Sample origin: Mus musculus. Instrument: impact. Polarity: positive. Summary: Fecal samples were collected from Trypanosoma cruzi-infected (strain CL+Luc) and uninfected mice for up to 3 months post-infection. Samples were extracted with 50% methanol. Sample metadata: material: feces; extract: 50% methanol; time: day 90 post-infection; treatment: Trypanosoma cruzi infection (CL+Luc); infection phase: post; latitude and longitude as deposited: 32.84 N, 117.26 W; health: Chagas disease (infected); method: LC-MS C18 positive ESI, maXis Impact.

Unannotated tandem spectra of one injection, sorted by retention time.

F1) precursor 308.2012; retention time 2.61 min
84.0859|0.042
86.1008|0.026
128.1095|0.018
136.1025|0.019
137.1111|0.644
138.1135|0.048
150.1185|0.020
203.1570|0.018
205.1718|0.037
220.1835|0.087
221.1670|0.249
222.1691|0.033
222.1984|0.042
246.1986|0.031
262.1949|0.098
263.1979|0.018
264.2093|0.452
265.2122|0.066
266.1877|0.249
267.1899|0.032
290.1859|0.043
308.1989|1.000

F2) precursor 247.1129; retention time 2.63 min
118.0694|0.061
129.0737|0.061
130.0694|0.055
146.0638|0.052
151.0469|0.136
152.0559|0.055
156.0842|0.323
164.0539|0.043
170.0621|0.052
182.0655|0.309
183.0704|0.065
189.1030|0.123
202.0751|0.517
203.0813|0.162
214.0744|0.161
215.0821|0.743
216.0885|0.218
217.0983|0.565
218.1024|0.206
228.0723|0.066
230.1061|1.000
231.1091|0.163

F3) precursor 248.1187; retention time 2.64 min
129.0725|0.029
130.0691|0.024
151.0482|0.048
152.0568|0.034
156.0842|0.117
160.0785|0.024
166.0761|0.030
182.0665|0.109
186.0804|0.024
187.0873|0.030
189.1033|0.087
202.0752|0.471
203.0820|0.133
214.0748|0.158
215.0827|0.711
216.0891|0.183
217.0988|0.539
218.1041|0.170
228.0701|0.023
230.1068|0.852
231.1085|0.058
248.1166|1.000

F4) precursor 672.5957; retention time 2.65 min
85.0337|0.135
126.0594|0.108
129.0573|0.165
138.0586|0.158
168.0692|0.073
186.0778|0.118
204.0892|0.159
262.0743|0.115
272.0855|0.076
334.1875|1.000
335.1924|0.187
353.1122|0.615
354.1122|0.094
426.1387|0.207
480.2443|0.470
481.2490|0.113
499.1707|0.248
499.6742|0.133
523.1337|0.095
543.1578|0.082
626.3010|0.536
627.3030|0.240

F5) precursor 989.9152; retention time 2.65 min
126.0592|0.120
129.0584|0.054
138.0586|0.160
147.0687|0.049
159.0690|0.106
168.0682|0.175
183.0890|0.084
186.0797|0.210
191.0938|0.067
204.0896|1.000
205.0924|0.083
314.1235|0.065
350.1482|0.046
394.1345|0.054
415.1968|0.074
480.2434|0.163
481.2488|0.044
540.1898|0.074
626.3029|0.356
627.3050|0.097
808.3805|0.334
809.3836|0.125

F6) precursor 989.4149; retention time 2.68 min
126.0592|0.120
129.0574|0.049
138.0587|0.201
144.0692|0.059
159.0693|0.147
168.0688|0.182
183.0894|0.090
186.0789|0.313
191.0953|0.072
204.0893|1.000
205.0946|0.139
314.1252|0.086
350.1443|0.081
394.1345|0.070
415.1950|0.098
480.2437|0.208
540.1900|0.126
626.3044|0.433
627.3033|0.141
808.3821|0.318
809.3839|0.118
829.3765|0.074

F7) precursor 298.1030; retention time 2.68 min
84.0507|0.047
84.0855|0.146
86.1015|0.078
107.0519|0.072
110.0754|0.077
122.0763|0.055
129.1071|0.069
136.0661|1.000
137.0443|0.053
137.0641|0.138
146.0637|0.058
156.0823|0.050
162.0590|0.129
164.0959|0.306
165.0992|0.050
178.0747|0.047
218.0493|0.045
225.0235|0.055
236.1340|0.086
251.1383|0.055
252.1764|0.068
296.1656|0.048

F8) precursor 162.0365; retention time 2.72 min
89.0434|0.268
91.0583|0.097
104.0557|0.043
105.0518|0.055
106.0696|0.092
107.0531|0.110
109.0269|0.039
115.0453|0.079
116.0537|1.000
117.0304|0.045
117.0592|0.131
133.0564|0.201
134.0646|0.258
144.0491|0.860
145.0532|0.106
146.0611|0.081

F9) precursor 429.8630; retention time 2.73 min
84.0850|0.075
130.0546|0.045
134.0650|0.046
135.0951|0.046
152.0729|0.047
156.0783|0.045
162.0583|1.000
163.0620|0.067
165.0580|0.045
173.0925|0.047
178.0840|0.047
180.0697|0.060
200.1413|0.047
208.0631|0.399
227.1070|0.048
230.0434|0.053
246.0089|0.097
256.0519|0.051
264.0189|0.160
282.0303|0.450
300.0407|0.081
411.0764|0.053

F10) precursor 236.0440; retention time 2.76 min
116.0530|0.086
117.0614|0.030
134.0639|0.102
144.0483|0.207
146.0629|0.054
148.0423|0.044
161.0506|0.061
162.0591|1.000
163.0606|0.057
178.0546|0.029
190.0526|0.043
192.0371|0.053
202.0178|0.066
208.0095|0.041
208.0300|0.055
208.0616|0.030
210.0484|0.091
217.9944|0.055
218.0121|0.043
220.0313|0.092
228.0576|0.062
233.9858|0.037

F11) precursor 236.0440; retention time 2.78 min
106.0686|0.030
116.0537|0.098
134.0643|0.116
144.0493|0.199
146.0655|0.035
148.0408|0.044
161.0523|0.028
162.0582|1.000
163.0618|0.061
164.0716|0.034
174.0282|0.038
190.0534|0.031
192.0358|0.103
202.0206|0.108
208.0119|0.046
208.0635|0.033
210.0485|0.104
218.0141|0.074
220.0320|0.107
226.0171|0.037
228.0567|0.054
233.9866|0.035

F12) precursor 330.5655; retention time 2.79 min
134.0644|0.034
144.0478|0.048
162.0587|1.000
163.0620|0.095
174.0257|0.027
190.0531|0.037
192.0370|0.042
202.0205|0.095
208.0635|0.086
210.0473|0.064
220.0313|0.094
228.0564|0.050
236.0271|0.039
238.0413|0.115
246.0098|0.083
254.0369|0.054
256.0512|0.113
264.0204|0.185
268.1938|0.033
282.0311|0.373
283.0342|0.031
300.0408|0.048

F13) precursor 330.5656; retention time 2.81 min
134.0635|0.036
144.0483|0.051
162.0586|1.000
163.0621|0.098
174.0256|0.023
190.0531|0.044
192.0362|0.046
202.0208|0.093
208.0627|0.055
210.0471|0.080
220.0310|0.104
228.0568|0.054
236.0271|0.044
238.0410|0.123
246.0098|0.098
254.0355|0.063
256.0520|0.113
264.0204|0.183
265.0237|0.023
282.0307|0.367
283.0338|0.039
300.0425|0.049

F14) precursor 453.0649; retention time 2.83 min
110.0765|0.080
129.1059|0.043
130.0912|0.047
162.0576|0.420
163.0625|0.053
190.0524|0.066
199.0772|0.052
202.0186|0.089
208.0634|0.150
210.0459|0.041
220.0289|0.072
230.0421|0.053
238.0403|0.099
245.1874|0.069
246.0112|0.227
252.0291|0.040
256.0532|0.170
264.0196|0.335
282.0310|1.000
283.0319|0.114
300.0407|0.143
453.0635|0.113

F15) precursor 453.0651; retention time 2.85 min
86.1014|0.112
110.0755|0.190
156.0813|0.080
162.0580|0.619
163.0592|0.080
190.0539|0.163
199.0761|0.086
202.0206|0.111
208.0629|0.261
220.0322|0.073
225.0989|0.082
230.0447|0.083
238.0408|0.111
245.1893|0.192
246.0098|0.213
247.0160|0.076
256.0529|0.126
264.0208|0.532
282.0312|1.000
283.0324|0.090
300.0393|0.169
453.0627|0.092

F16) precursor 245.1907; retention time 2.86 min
84.0846|0.037
86.1011|0.173
116.0529|0.078
134.0639|0.101
136.0774|0.035
144.0480|0.147
146.0658|0.032
148.0429|0.051
162.0581|1.000
163.0620|0.037
172.0111|0.036
174.0270|0.072
192.0360|0.076
200.0051|0.058
202.0215|0.147
208.0303|0.038
210.0475|0.218
218.0139|0.074
220.0305|0.187
228.0566|0.112
236.0234|0.074
238.0412|0.238

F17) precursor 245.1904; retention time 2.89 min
81.0751|0.051
84.0863|0.094
86.1012|0.333
101.0643|0.041
102.0940|0.064
116.0522|0.062
130.0690|0.053
134.0640|0.087
144.0475|0.157
162.0580|1.000
163.0616|0.066
184.0110|0.048
192.0350|0.092
200.0038|0.051
202.0197|0.146
208.0319|0.060
210.0473|0.234
218.0147|0.052
220.0302|0.227
228.0561|0.128
236.0239|0.068
238.0406|0.242

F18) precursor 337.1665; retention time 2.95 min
70.0717|0.046
84.0855|0.047
86.0401|0.054
86.1021|0.040
110.0749|0.131
120.0825|0.057
121.0768|0.044
129.1062|0.085
130.0909|0.055
136.0724|0.042
146.0659|0.048
150.0581|0.041
161.0746|0.038
162.0587|0.044
164.0798|0.039
176.0739|0.038
182.0840|0.043
234.1266|1.000
235.1315|0.108
260.1065|0.042
294.1821|0.040
335.1417|0.036

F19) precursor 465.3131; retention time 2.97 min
86.1007|0.052
100.0796|0.417
110.0748|0.077
116.0754|0.070
129.1076|0.092
130.0900|0.325
136.0779|0.051
147.0455|0.058
156.0784|0.054
162.0578|0.047
171.1523|0.378
201.1626|0.180
208.0687|0.051
209.1066|0.059
220.1354|0.128
222.0904|0.053
237.1012|0.112
239.1142|0.113
317.2573|0.071
349.2125|0.115
352.1997|0.062
465.3080|1.000

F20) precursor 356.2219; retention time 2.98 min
84.0846|0.170
86.1016|0.150
95.0632|0.096
110.0755|1.000
120.0860|0.102
129.0701|0.090
129.1064|0.114
136.0784|0.100
152.0727|0.093
156.0811|0.420
157.0856|0.103
162.0592|0.085
169.1371|0.086
182.0845|0.140
197.1339|0.126
199.1102|0.086
200.1049|0.095
253.1519|0.086
295.1244|0.088
310.2151|0.336
311.2141|0.106
354.2037|0.118

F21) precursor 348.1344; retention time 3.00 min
84.0867|0.222
86.1011|0.099
105.0622|0.062
110.0749|0.067
129.1056|0.134
132.0483|0.470
155.0849|0.071
156.0818|0.077
162.0588|0.061
170.0834|0.099
176.0750|0.077
188.0955|0.084
201.1277|0.069
211.0888|0.106
216.1150|0.103
244.1109|0.516
248.1430|0.226
303.1831|0.166
329.1165|0.126
330.1211|1.000
331.1226|0.183
348.1320|0.840

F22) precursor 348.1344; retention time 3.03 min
84.0856|0.052
86.1010|0.037
105.0608|0.101
129.1058|0.089
132.0484|0.489
133.0517|0.034
170.0882|0.031
176.0759|0.039
183.0894|0.033
188.0920|0.030
211.0880|0.063
216.1177|0.049
223.0848|0.032
244.1113|0.314
245.1134|0.058
248.1414|0.100
249.1255|0.050
313.0967|0.048
329.1143|0.081
330.1221|1.000
331.1244|0.116
348.1316|0.720

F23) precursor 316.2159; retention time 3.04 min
81.0763|0.125
84.0858|0.203
86.1010|0.084
102.0960|1.000
110.0750|0.156
115.0430|0.102
116.0727|0.076
123.1213|0.372
124.1249|0.047
128.1105|0.052
129.1060|0.062
132.0476|0.050
149.0638|0.049
178.0717|0.075
195.0938|0.092
231.0795|0.078
239.1165|0.058
259.1209|0.119
277.1314|0.179
299.1042|0.054
302.1254|0.057
316.2146|0.225

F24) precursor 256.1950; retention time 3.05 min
94.0698|0.021
96.0851|0.038
107.0891|0.019
108.0855|0.038
110.1004|0.021
120.0849|0.019
121.1050|0.016
122.1004|0.034
124.1165|0.022
132.0477|0.024
180.1416|0.018
192.1781|0.028
220.1722|0.465
221.1741|0.050
237.1034|0.019
238.1825|0.760
239.1865|0.086
240.1913|0.016
256.1929|1.000

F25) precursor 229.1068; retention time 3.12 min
115.0562|0.070
128.0533|0.233
130.0692|0.081
132.0495|0.066
142.0668|0.083
143.0763|0.060
146.0643|0.756
147.0663|0.055
156.0831|0.049
158.1003|0.151
169.0773|0.049
170.0649|0.047
183.0948|1.000
184.0117|0.185
184.0997|0.107
192.0705|0.047
202.0198|0.284
220.0314|0.290
221.0325|0.055
222.0485|0.057
227.0887|0.052
229.1040|0.169

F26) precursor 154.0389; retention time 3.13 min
77.0431|0.048
109.0266|0.047
117.0596|0.061
118.0653|0.060
128.0533|1.000
129.0580|0.235
130.0681|0.122
132.0491|0.085
145.0570|0.163
146.0638|0.602
147.0683|0.048

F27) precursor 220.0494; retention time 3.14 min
107.0552|0.130
108.0606|0.050
118.0702|0.069
119.0890|0.072
128.0542|0.119
144.0501|0.176
146.0647|0.431
147.0677|0.084
156.0597|0.146
162.0584|1.000
163.0631|0.053
174.0245|0.121
174.0591|0.049
183.0303|0.113
184.0143|0.052
184.0515|0.063
186.0238|0.051
187.0309|0.052
192.0693|0.067
200.0063|0.127
202.0194|0.121
218.0157|0.126

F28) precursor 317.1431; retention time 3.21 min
70.0718|0.062
84.0855|0.115
105.0737|0.066
107.0554|0.057
110.0745|0.084
123.0476|0.726
129.1083|0.064
130.0884|0.092
133.0702|0.062
137.0627|0.190
149.0633|0.462
150.0928|0.057
161.0632|0.158
162.0591|0.068
163.0788|0.271
175.0792|1.000
176.0799|0.138
189.0944|0.093
193.0913|0.057
266.0351|0.064
271.1101|0.063
299.1280|0.071

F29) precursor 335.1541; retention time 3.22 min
84.0871|0.044
105.0722|0.042
110.0747|0.045
121.0680|0.058
123.0481|0.700
124.0507|0.048
129.0740|0.060
137.0626|0.156
147.0830|0.054
149.0637|0.385
151.0780|0.066
160.0552|0.096
161.0631|0.131
163.0788|0.269
175.0781|1.000
176.0811|0.179
189.0930|0.054
193.0889|0.086
203.0603|0.057
289.2041|0.059
299.1284|0.090
300.1333|0.045

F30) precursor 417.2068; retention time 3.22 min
84.0835|0.038
86.0990|0.036
110.0765|0.085
116.0719|0.033
121.0693|0.050
123.0480|0.066
129.1060|0.058
130.0900|0.038
135.0473|0.077
137.0645|0.095
145.0302|0.077
149.0633|0.584
150.0655|0.064
156.0792|0.033
163.0423|1.000
164.0455|0.153
167.0732|0.060
329.1031|0.039
368.2182|0.052
414.2205|0.048
415.2260|0.058
417.2056|0.027

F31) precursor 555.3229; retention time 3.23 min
86.1012|0.040
100.0801|0.291
110.0756|0.053
129.1035|0.041
136.0788|0.056
155.1214|0.119
156.0810|0.115
171.1526|0.158
207.1154|0.078
213.1272|0.048
225.0918|0.060
235.1111|0.063
271.2135|0.072
421.2135|0.145
422.2171|0.067
439.2233|0.068
520.2830|0.043
537.3079|0.898
538.3104|0.290
539.3214|0.071
553.2486|0.040
555.3186|1.000

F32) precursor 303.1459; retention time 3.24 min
84.0855|0.136
110.0731|0.102
114.0584|0.076
115.0575|0.074
116.0740|0.063
129.1063|0.091
130.0666|0.076
130.0898|0.078
132.0841|0.192
142.0674|0.093
144.0857|0.082
146.0668|0.075
159.0965|0.572
160.0959|0.085
170.0654|0.118
173.0820|0.064
208.1028|0.093
209.1096|0.058
231.1229|1.000
232.1262|0.068
283.1114|0.074
303.1442|0.889

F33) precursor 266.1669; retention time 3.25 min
72.0868|0.101
84.0862|0.057
105.0745|0.088
110.0755|0.141
116.0746|0.074
119.0905|0.065
120.0867|0.098
121.0699|0.058
133.1051|0.081
137.0637|1.000
138.0698|0.101
144.0835|0.207
149.0657|0.085
152.0189|0.142
163.0768|0.057
177.0587|0.181
180.0151|0.246
191.0723|0.170
204.1412|0.086
219.0659|0.213
225.0908|0.065
253.0901|0.062

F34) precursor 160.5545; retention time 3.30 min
77.0446|0.045
89.0427|0.171
91.0584|0.198
93.0617|0.075
94.0700|0.290
95.0539|0.045
104.0536|0.286
105.0476|0.088
116.0541|1.000
117.0630|0.060
118.0691|0.372
119.0551|0.122
121.0559|0.071
122.0641|0.826
128.0535|0.046
129.0495|0.048
134.0635|0.063
135.0728|0.079
136.0763|0.101
144.0480|0.938
145.0481|0.040
146.0644|0.274

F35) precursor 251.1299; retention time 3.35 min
84.0862|0.158
105.0725|0.095
107.0548|0.205
110.0762|0.127
131.0897|0.123
151.0117|0.179
155.1208|0.095
169.0250|0.161
177.0278|0.159
179.0422|0.096
187.0089|0.333
187.0315|0.174
191.0284|0.109
197.0461|0.097
205.0199|0.659
209.0425|0.434
211.0362|0.093
215.0610|0.106
223.0300|1.000
226.0963|0.106
241.0417|0.707
251.1286|0.134

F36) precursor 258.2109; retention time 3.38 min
70.0695|0.034
81.0738|0.042
95.0897|0.050
107.0896|0.025
121.1069|0.020
222.1883|0.367
223.1919|0.035
240.1987|1.000
241.2014|0.095
258.2098|0.378

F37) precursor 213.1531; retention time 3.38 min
79.0596|0.172
81.0753|0.043
83.0535|0.031
91.0587|0.065
93.0752|0.255
94.0771|0.022
95.0535|0.025
95.0910|0.024
97.0694|0.035
105.0492|0.072
105.0746|0.036
107.0900|0.173
125.0621|0.020
131.0900|0.022
133.1058|0.117
135.1204|1.000
136.1240|0.065
149.1363|0.068
153.1312|0.022
177.1322|0.027

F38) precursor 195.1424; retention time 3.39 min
67.0601|0.035
77.0442|0.039
79.0602|0.170
81.0757|0.052
83.0544|0.049
91.0592|0.142
93.0741|0.325
95.0527|0.048
95.0898|0.054
97.0698|0.046
105.0493|0.129
105.0744|0.113
107.0906|0.269
131.0910|0.040
133.0656|0.030
133.1050|0.138
135.0485|0.084
135.1208|1.000
136.1246|0.090
137.0659|0.040
146.0629|0.035
159.1208|0.037

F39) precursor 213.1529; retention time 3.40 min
77.0439|0.035
79.0597|0.156
81.0757|0.056
83.0542|0.065
91.0591|0.110
93.0745|0.342
95.0534|0.044
95.0905|0.030
97.0690|0.047
105.0492|0.067
105.0740|0.057
107.0528|0.027
107.0905|0.191
109.0695|0.044
125.0629|0.030
133.1054|0.140
135.1208|1.000
136.1237|0.062
149.1364|0.055
151.1159|0.045
153.1316|0.028
159.1193|0.028

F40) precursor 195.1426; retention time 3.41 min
77.0440|0.058
79.0589|0.166
83.0555|0.053
91.0596|0.159
93.0752|0.229
95.0532|0.056
97.0685|0.044
105.0494|0.124
105.0742|0.189
107.0895|0.159
108.0555|0.040
115.0591|0.048
133.1054|0.173
135.0497|0.071
135.1208|1.000
136.1246|0.065

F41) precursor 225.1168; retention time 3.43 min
79.0603|0.072
91.0581|0.326
95.0873|0.072
105.0744|0.141
109.0696|0.108
117.0559|0.092
117.0730|0.083
119.0895|0.704
121.0653|0.094
121.1045|0.096
125.0633|0.093
131.0878|0.088
133.1050|0.231
135.0669|0.148
137.0999|0.281
144.0496|0.094
145.0519|0.216
145.1059|0.080
161.0987|0.071
162.0597|0.475
163.0616|1.000
164.0659|0.105

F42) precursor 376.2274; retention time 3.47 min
70.0709|0.059
84.0852|0.114
86.1014|0.966
102.0579|0.086
116.0743|0.642
120.0845|1.000
121.0885|0.094
132.1056|0.223
133.1071|0.057
158.1004|0.064
168.0832|0.065
186.0947|0.072
197.1309|0.237
215.1421|0.221
225.1290|0.059
233.1669|0.328
243.1367|0.350
252.1417|0.120
263.1421|0.171
285.1610|0.064
312.1608|0.072
315.1689|0.096

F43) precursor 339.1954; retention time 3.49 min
70.0700|0.114
84.0863|0.167
86.0992|0.071
107.0561|0.078
110.0750|0.118
120.0845|0.319
126.0948|0.114
134.0998|0.185
136.0789|0.222
137.0644|0.090
151.0796|0.108
161.1093|0.162
164.0734|0.119
175.1248|0.110
178.1259|0.119
181.1008|0.096
182.0850|0.066
196.0993|1.000
197.0851|0.380
229.1582|0.066
248.0649|0.096
320.1972|0.114

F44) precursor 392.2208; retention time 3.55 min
86.1008|0.140
95.0912|0.034
98.1017|0.259
107.0530|0.060
110.0750|0.048
111.0852|0.037
116.0748|0.042
120.0845|0.129
136.0777|0.039
139.0797|0.042
146.0641|0.038
155.1218|0.086
156.0790|0.042
171.1531|0.163
183.1132|0.036
199.1472|0.286
234.9998|0.045
235.1220|0.116
236.9990|0.066
281.1152|0.042
319.1762|1.000
320.1792|0.156

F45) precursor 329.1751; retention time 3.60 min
86.1014|0.039
105.0749|0.043
107.0524|0.043
110.0655|0.044
123.0472|0.133
124.0802|0.104
126.0592|0.046
128.0746|0.072
142.0889|0.094
143.0888|0.054
145.1060|0.053
149.0637|0.392
151.0533|0.055
152.0739|1.000
153.0776|0.098
154.0897|0.096
159.1201|0.046
161.0634|0.144
170.0841|0.459
259.1181|0.112
282.1457|0.090
283.1249|0.040

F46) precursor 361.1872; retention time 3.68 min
120.0858|0.022
289.1646|1.000
290.1681|0.116
361.1855|0.747

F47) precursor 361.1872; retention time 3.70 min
289.1646|1.000
290.1678|0.106
361.1852|0.689

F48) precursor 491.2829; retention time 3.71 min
70.0340|0.026
98.1007|0.106
99.0604|0.073
116.0745|0.130
120.0849|0.205
145.0648|1.000
146.0683|0.081
156.0800|0.022
159.0922|0.041
162.0257|0.023
171.1537|0.110
181.1381|0.024
199.1473|0.558
200.1521|0.034
227.1431|0.182
228.1449|0.033
263.1426|0.114
277.2190|0.025
311.2059|0.034
329.2150|0.031
474.2278|0.041
491.2779|0.040

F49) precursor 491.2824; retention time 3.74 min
84.0850|0.050
86.1015|0.053
98.1010|0.134
99.0619|0.057
116.0755|0.198
120.0858|0.282
130.0701|0.050
136.0804|0.053
145.0646|1.000
146.0663|0.069
147.0619|0.061
171.1523|0.177
199.1472|0.731
200.1502|0.048
210.0628|0.052
227.1415|0.216
228.1447|0.058
235.1239|0.064
263.1403|0.177
289.1239|0.050
349.1458|0.054
474.2234|0.047

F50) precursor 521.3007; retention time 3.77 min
86.1015|0.056
100.0800|0.140
116.0750|0.315
118.0904|1.000
119.0919|0.108
120.0854|0.198
128.0745|0.041
156.0804|0.055
211.1465|0.086
213.1612|0.041
231.1732|0.974
232.1766|0.163
233.1711|0.055
241.1532|0.041
259.1685|0.438
260.1707|0.084
261.1598|0.044
263.1411|0.337
264.1457|0.063
406.2336|0.130
407.2411|0.056
521.2998|0.054

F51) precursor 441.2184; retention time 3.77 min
98.0650|0.223
110.0757|0.130
115.0898|0.134
120.0835|0.165
132.0856|0.173
137.0628|0.338
156.0794|0.139
157.1135|0.336
169.1363|0.119
178.0909|0.291
197.1315|0.162
201.0582|0.213
225.0932|0.485
267.1054|0.186
280.1221|0.294
285.1138|0.231
286.1199|0.126
323.0952|0.228
422.1606|0.484
439.1890|0.191
439.2528|0.119
441.2140|1.000

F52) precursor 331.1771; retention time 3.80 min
110.0752|0.022
259.1541|1.000
260.1576|0.107
261.1573|0.021
331.1746|0.947

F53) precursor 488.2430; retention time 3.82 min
86.1010|0.033
108.0484|0.107
120.0483|0.022
120.0849|0.063
122.0642|0.164
126.0591|0.109
138.0587|0.215
139.0620|0.030
145.0646|0.111
148.0437|0.043
166.0534|1.000
166.0896|0.030
167.0573|0.119
170.1222|0.093
233.1290|0.024
243.0898|0.059
251.1411|0.035
259.1429|0.023
295.1682|0.147
296.1722|0.026
341.1756|0.041
488.2399|0.282

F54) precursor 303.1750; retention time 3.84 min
84.0855|0.082
93.0750|0.043
107.0544|0.059
107.0905|0.079
110.0738|0.048
120.0862|0.091
121.0953|0.061
124.0800|0.252
131.0893|0.046
134.0998|0.050
138.0951|0.092
147.0838|0.048
156.0791|0.045
163.1151|0.053
175.1160|0.039
180.1049|1.000
181.1077|0.134
191.1081|0.054
243.0924|0.059
243.1183|0.070
257.1303|0.109
280.0732|0.059

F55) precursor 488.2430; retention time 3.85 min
86.1015|0.060
108.0479|0.126
116.0760|0.054
120.0840|0.115
122.0642|0.147
126.0576|0.055
138.0602|0.162
145.0647|0.282
156.0802|0.056
166.0533|1.000
167.0560|0.090
170.1217|0.062
180.1057|0.089
233.1312|0.073
238.0786|0.099
243.0910|0.229
244.0960|0.062
261.1272|0.056
295.1663|0.086
363.1530|0.056
485.3078|0.074
488.2420|0.234

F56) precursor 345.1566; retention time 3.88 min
84.0851|0.033
107.0541|0.037
121.1050|0.051
131.0882|0.042
145.1058|0.042
147.1185|0.078
184.1373|0.057
188.0708|0.033
215.0895|0.038
215.1268|0.047
225.0981|0.035
230.1380|0.039
273.1324|1.000
274.1349|0.089
281.0963|0.053
287.1512|0.085
299.1060|0.100
309.0854|0.059
327.0979|0.090
343.1596|0.040
343.2004|0.039
345.1534|0.995

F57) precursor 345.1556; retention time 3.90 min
84.0852|0.039
116.0752|0.032
136.0638|0.031
140.0738|0.035
143.0905|0.037
147.1195|0.068
149.0638|0.035
159.1208|0.033
162.0591|0.032
166.0893|0.067
183.1213|0.032
184.1021|0.044
215.1285|0.078
273.1327|0.942
274.1376|0.074
281.0960|0.067
287.1447|0.085
299.1051|0.068
309.0939|0.042
327.0973|0.050
343.2050|0.033
345.1540|1.000

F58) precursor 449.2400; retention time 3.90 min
84.0850|0.026
116.0739|0.028
124.0789|0.021
164.0728|0.029
180.1038|0.130
181.1055|0.023
261.1227|0.021
262.1098|0.027
290.1041|0.033
303.1717|0.041
308.1124|0.061
319.1791|0.024
325.1525|0.021
377.2160|1.000
378.2205|0.208
379.2191|0.034
447.2378|0.023
449.2354|0.989

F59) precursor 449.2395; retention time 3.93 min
110.0756|0.043
119.0902|0.050
124.0790|0.062
130.0904|0.047
135.1227|0.043
137.0659|0.041
149.1004|0.047
156.0785|0.045
164.0745|0.076
180.1045|0.282
181.1176|0.040
206.1204|0.043
262.1113|0.054
303.1704|0.062
308.1138|0.141
331.1663|0.040
377.2161|1.000
378.2201|0.214
379.2218|0.060
427.2019|0.045
447.2249|0.041
449.2365|0.849

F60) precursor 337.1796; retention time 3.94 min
122.0644|0.021
124.0793|0.135
136.0794|0.298
137.0817|0.025
164.0740|1.000
165.0759|0.061
181.1001|0.037
182.0836|0.173

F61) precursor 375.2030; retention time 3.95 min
303.1801|1.000
304.1838|0.131
305.1874|0.020
375.2007|0.726

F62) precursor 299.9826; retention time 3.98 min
177.0152|0.454
178.0175|0.047
189.9668|0.301
193.9762|0.347
194.9807|0.067
196.0094|0.032
203.0308|0.044
207.9773|0.482
225.9874|0.667
226.9916|0.066
227.9839|0.036
235.0029|1.000
236.0056|0.158
236.9993|0.103
243.9983|0.808
245.0002|0.076
245.9969|0.038
262.0072|0.059
281.0070|0.262
282.0079|0.042
283.9743|0.050
292.9748|0.049

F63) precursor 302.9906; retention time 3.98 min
120.0850|0.127
124.0804|0.147
177.0151|0.539
178.0172|0.124
180.1058|0.585
189.9674|0.283
190.9682|0.160
193.9767|0.408
194.9787|0.189
195.9737|0.148
207.9764|0.606
208.9798|0.158
225.9882|1.000
226.9909|0.193
235.0035|0.882
236.0056|0.513
237.0007|0.340
243.9987|0.751
244.9997|0.233
245.9946|0.183
281.0065|0.249
283.0071|0.122
